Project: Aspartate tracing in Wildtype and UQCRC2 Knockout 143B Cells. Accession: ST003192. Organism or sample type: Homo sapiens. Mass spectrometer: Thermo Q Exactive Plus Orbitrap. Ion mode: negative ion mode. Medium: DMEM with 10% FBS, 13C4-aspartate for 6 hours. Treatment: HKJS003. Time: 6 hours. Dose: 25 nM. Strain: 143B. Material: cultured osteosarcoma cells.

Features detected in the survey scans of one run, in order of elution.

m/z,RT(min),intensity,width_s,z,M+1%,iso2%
835.533,1.42,1.9e5,9,-,-,-
788.547,1.42,1.8e5,13,1,50,75
760.513,1.42,1.8e5,10,1,37,46
107.035,1.42,1.8e5,7,-,-,-
786.529,1.42,1.5e5,10,1,60,-
834.528,1.42,1.5e5,9,-,-,-
838.560,1.42,1.0e5,9,1,60,-
775.549,1.42,8.8e4,16,-,-,-
833.518,1.42,7.9e4,7,-,-,-
365.342,1.42,7.5e4,9,1,34,-
157.128,1.42,7.4e4,30,-,-,-
114.935,1.42,6.8e4,45,-,-,-
810.531,1.42,6.5e4,10,1,54,-
773.534,1.42,5.8e4,9,-,-,-
812.544,1.42,5.6e4,9,-,-,-
911.564,1.42,5.3e4,9,-,-,-
909.549,1.42,5.0e4,6,-,-,-
721.504,1.42,4.7e4,9,-,-,-
808.513,1.42,4.1e4,6,-,-,-
367.357,1.42,3.9e4,10,-,-,-
841.502,1.42,3.7e4,6,-,-,-
817.502,1.42,3.6e4,7,-,-,-
698.557,1.42,3.5e4,10,1,38,-
758.498,1.42,3.4e4,6,-,-,-
534.488,1.43,1.1e5,7,1,36,-
393.768,1.43,7.7e4,12,2,60,-
379.752,1.43,7.0e4,8,2,42,-
392.760,1.43,6.6e4,10,2,45,-
508.473,1.43,4.0e4,10,1,36,-
489.277,1.43,3.3e4,9,-,-,-
418.270,1.43,2.8e4,9,-,-,-
746.513,1.45,1.7e5,13,-,-,-
421.226,1.45,7.6e4,16,1,17,-
93.036,1.45,7.3e4,10,-,-,-
740.523,1.45,6.0e4,13,-,-,-
418.775,1.45,4.1e4,9,2,40,-
891.557,1.45,3.8e4,9,-,-,-
327.190,1.45,3.7e4,25,-,-,-
336.327,1.45,7.1e4,9,1,24,-
353.215,1.45,4.3e4,11,-,-,-
